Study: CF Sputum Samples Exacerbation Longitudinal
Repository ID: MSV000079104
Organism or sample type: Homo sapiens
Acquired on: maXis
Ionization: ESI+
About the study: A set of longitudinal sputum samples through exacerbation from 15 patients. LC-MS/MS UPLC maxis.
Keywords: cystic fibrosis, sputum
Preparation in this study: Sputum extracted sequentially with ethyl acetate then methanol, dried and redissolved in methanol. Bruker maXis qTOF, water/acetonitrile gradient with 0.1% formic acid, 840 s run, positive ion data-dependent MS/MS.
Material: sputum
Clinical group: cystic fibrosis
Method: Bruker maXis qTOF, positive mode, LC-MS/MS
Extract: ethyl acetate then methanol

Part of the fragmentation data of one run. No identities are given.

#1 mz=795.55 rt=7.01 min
140.14 12
158.97 17
184.07 44
282.28 17
333.10 12
354.29 12
385.86 15
410.83 11
426.87 11
459.25 11
606.57 15
628.23 17
630.73 11
653.56 11
658.47 16
667.72 17
692.75 12
704.70 20
737.57 11
759.41 14
795.56 100
795.79 11

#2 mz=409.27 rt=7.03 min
184.07 67
210.97 37
233.93 41
234.09 41
293.15 36
297.24 53
323.24 46
331.82 39
333.37 38
337.21 59
337.92 46
344.96 46
349.55 45
350.87 37
352.38 38
352.87 36
353.21 51
368.88 36
370.89 81
388.32 43
389.89 41
409.27 100

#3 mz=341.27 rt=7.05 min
148.00 36
160.95 46
162.92 38
180.94 40
216.93 42
226.97 60
230.93 100
234.94 43
238.89 39
242.41 43
252.92 36
260.92 43
270.41 43
271.89 38
274.87 38
275.09 38
280.95 38
282.91 40
288.88 56
298.91 37
313.20 60
320.88 63

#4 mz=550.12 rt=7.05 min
135.04 22
257.14 26
315.06 23
317.11 24
321.47 28
334.91 32
389.85 23
413.13 26
414.90 23
419.84 25
421.96 28
422.15 23
443.31 26
453.30 22
493.08 29
494.08 36
495.07 32
509.10 100
510.09 41
511.09 57
527.11 25
529.10 28

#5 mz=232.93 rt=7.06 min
98.02 58
99.99 41
101.95 46
122.06 50
140.92 46
144.00 44
145.02 48
148.94 47
150.13 42
158.01 45
162.92 49
164.92 63
165.43 49
165.46 44
179.08 54
192.94 69
200.95 50
212.93 100
214.96 43
219.18 45
221.92 43
232.96 48

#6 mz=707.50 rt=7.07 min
154.03 9
171.15 16
184.07 31
185.08 9
317.09 10
371.19 8
424.85 7
430.80 8
441.32 9
450.82 7
528.33 9
587.95 7
589.57 7
594.79 8
598.79 8
606.78 7
612.81 10
645.76 9
663.14 7
705.98 7
707.50 100
707.58 9

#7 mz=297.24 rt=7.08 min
140.91 41
144.93 42
158.93 73
170.93 57
186.92 100
187.91 46
190.90 59
194.90 54
195.41 53
202.94 52
207.06 50
208.88 50
212.94 55
217.87 55
220.91 38
230.94 48
232.94 37
250.63 51
255.16 37
261.90 65
274.43 59
297.32 37

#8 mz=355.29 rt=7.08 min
102.06 56
155.10 51
182.12 43
185.91 52
198.52 42
201.09 56
214.92 51
220.94 55
256.03 51
258.88 49
276.90 99
276.93 54
288.92 50
294.90 41
295.00 51
299.00 50
306.90 68
312.91 100
321.39 44
321.89 52
332.92 49
355.28 42

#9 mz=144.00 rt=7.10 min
103.96 100
116.93 46
117.00 32
131.97 36
134.03 65

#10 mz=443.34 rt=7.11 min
158.97 22
162.95 29
209.08 27
214.91 22
220.93 19
227.08 23
230.18 20
274.65 22
294.91 20
299.33 26
310.86 21
318.07 28
337.16 21
341.20 21
341.25 20
348.92 20
353.86 29
365.16 20
366.86 23
395.18 24
415.08 20
443.34 100

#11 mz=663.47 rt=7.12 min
133.08 24
260.98 20
314.13 19
316.87 15
329.16 15
413.27 14
460.27 17
499.88 16
526.40 24
528.78 25
534.80 13
541.83 22
553.34 19
564.80 15
571.37 18
574.77 17
582.77 16
600.75 13
623.77 15
653.47 16
663.29 15
663.47 100

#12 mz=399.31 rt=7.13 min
125.00 21
136.93 18
139.00 24
224.90 22
226.03 18
230.00 23
253.98 23
265.47 18
269.77 22
274.89 18
284.87 22
288.18 24
299.90 18
306.51 24
311.30 55
332.38 21
339.24 18
345.89 22
349.36 19
357.88 19
387.79 24
399.31 100

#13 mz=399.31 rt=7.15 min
124.12 19
163.02 21
184.07 15
185.08 15
189.13 15
194.94 14
234.89 19
258.89 19
268.88 15
269.87 17
294.90 15
296.87 15
297.18 14
299.41 16
303.39 15
311.30 97
312.30 18
313.21 14
316.30 15
319.19 17
330.90 16
399.32 100

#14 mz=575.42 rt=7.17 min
131.05 8
226.95 9
258.89 8
279.16 9
283.28 8
310.17 9
311.26 7
311.29 8
322.28 12
351.83 9
355.49 8
358.84 8
388.83 8
435.86 8
446.82 8
455.32 10
466.79 8
504.81 10
531.27 9
573.39 8
573.42 9
575.42 100

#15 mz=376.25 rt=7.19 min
136.11 25
155.11 23
164.68 29
224.06 24
256.90 24
258.89 30
264.12 52
274.86 24
276.89 44
283.90 24
284.11 28
284.86 30
294.90 100
299.89 31
306.91 29
310.92 31
311.89 34
312.91 74
316.23 44
330.92 29
332.89 30
334.86 28

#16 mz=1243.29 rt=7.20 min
317.25 10
321.25 8
322.27 100
322.33 13
323.28 47
324.28 6
493.29 11
640.02 5
727.59 9
809.62 6
944.03 9
988.61 12
1052.35 8
1068.14 7
1071.49 8
1084.57 9
1108.60 10
1121.52 10
1125.61 7
1136.00 13
1141.10 9
1176.23 9

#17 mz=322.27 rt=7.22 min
101.95 37
137.03 45
158.93 47
173.08 42
191.15 35
212.92 50
216.39 51
216.90 40
235.91 38
236.41 43
254.87 37
257.95 43
259.90 46
260.93 45
262.92 36
269.63 46
273.92 44
282.91 38
290.90 44
291.89 100
296.92 44
301.91 54

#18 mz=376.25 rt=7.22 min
109.11 44
154.07 37
156.91 34
203.12 38
226.09 43
235.87 46
237.13 34
237.94 38
251.90 33
255.23 41
269.21 35
276.89 54
280.90 48
292.90 36
294.90 100
304.89 32
310.92 51
312.92 67
316.29 34
330.93 47
332.87 33
361.25 36

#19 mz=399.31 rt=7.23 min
122.10 8
165.54 10
173.57 9
180.96 7
184.56 6
228.98 6
233.44 6
239.94 8
284.33 7
285.12 7
294.87 6
311.29 8
311.92 8
312.88 8
323.86 7
338.90 7
353.04 10
355.91 7
357.87 9
358.39 8
369.16 6
399.31 100

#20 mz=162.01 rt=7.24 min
70.39 5
107.06 36
107.08 33
118.07 24
119.06 42
122.02 44
124.98 40
133.98 58
134.10 100
134.94 12
135.11 81
142.98 28
145.00 21
145.08 34
146.08 46
152.95 21
153.08 30

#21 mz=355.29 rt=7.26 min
138.93 24
146.06 35
156.08 27
184.08 25
198.19 33
206.93 27
212.93 25
223.90 29
236.94 30
240.91 24
247.89 40
248.94 25
252.90 27
255.39 27
258.89 26
267.17 27
292.91 28
310.92 25
311.92 26
312.92 54
321.88 26
355.28 100

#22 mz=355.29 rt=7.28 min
137.10 19
138.53 23
173.09 17
196.91 17
212.92 18
214.93 17
222.91 18
226.89 25
242.92 17
247.93 17
252.88 17
276.85 19
278.94 17
290.95 17
291.90 21
294.90 20
296.90 31
298.91 24
300.88 16
312.83 21
326.91 19
355.28 100

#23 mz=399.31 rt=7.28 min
133.05 14
133.10 16
177.01 17
183.04 13
187.12 14
202.95 13
210.94 18
218.11 17
219.09 15
234.90 16
293.18 15
300.19 14
300.91 15
305.85 19
318.24 17
328.89 15
329.89 18
335.20 19
354.37 14
369.38 15
370.91 15
399.31 100

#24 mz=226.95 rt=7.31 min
97.97 34
98.98 100
101.95 88
117.10 33
119.96 56
131.05 55
132.93 17
134.94 42
150.97 20
158.43 18
158.55 21
160.24 19
160.97 46
163.48 56
163.55 12
174.96 37
178.91 50
178.98 40
194.91 38
195.08 42
203.46 55
210.95 40

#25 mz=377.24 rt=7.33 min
104.11 21
137.03 28
221.06 21
234.11 33
243.85 29
252.15 25
258.88 25
274.90 34
276.90 45
290.90 25
292.93 23
294.91 100
295.92 26
312.92 53
317.24 27
318.87 22
321.39 30
330.91 26
330.94 33
332.93 24
347.17 27
374.90 30

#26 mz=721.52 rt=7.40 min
146.98 10
184.07 84
226.95 13
302.21 12
347.91 13
356.29 13
367.22 12
439.31 12
471.93 12
483.17 16
502.85 13
520.80 15
540.83 13
544.80 11
551.49 10
587.18 15
619.70 12
630.76 13
654.72 12
673.13 17
721.29 11
721.51 100

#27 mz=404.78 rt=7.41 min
184.08 96
222.42 46
238.03 47
273.67 46
312.21 48
318.89 45
320.90 45
326.87 43
333.86 49
337.20 65
338.21 49
350.89 49
354.89 46
355.26 82
358.89 51
364.26 100
364.76 88
365.26 51
368.64 52
373.26 49
383.89 44
384.16 43

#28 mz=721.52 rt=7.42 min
104.11 8
184.08 36
254.14 13
290.90 9
294.91 10
377.27 10
402.87 9
494.90 7
540.48 8
545.09 10
549.49 14
551.50 7
552.79 11
566.08 9
566.79 7
580.79 8
583.93 11
605.17 7
608.83 7
719.23 7
721.51 100
721.62 8

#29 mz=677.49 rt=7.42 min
107.97 11
184.08 16
264.28 14
271.23 10
280.26 12
311.27 12
316.16 16
438.37 18
438.70 18
452.82 8
514.85 13
526.85 17
527.78 14
561.79 12
592.77 12
606.74 12
620.74 9
669.46 9
669.55 10
671.52 12
677.49 100
677.63 12

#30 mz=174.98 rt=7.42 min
105.07 26
116.93 32
133.98 22
138.95 41
146.09 44
152.96 40
156.96 35
158.97 12
160.10 36
161.96 51
167.98 41
174.97 100
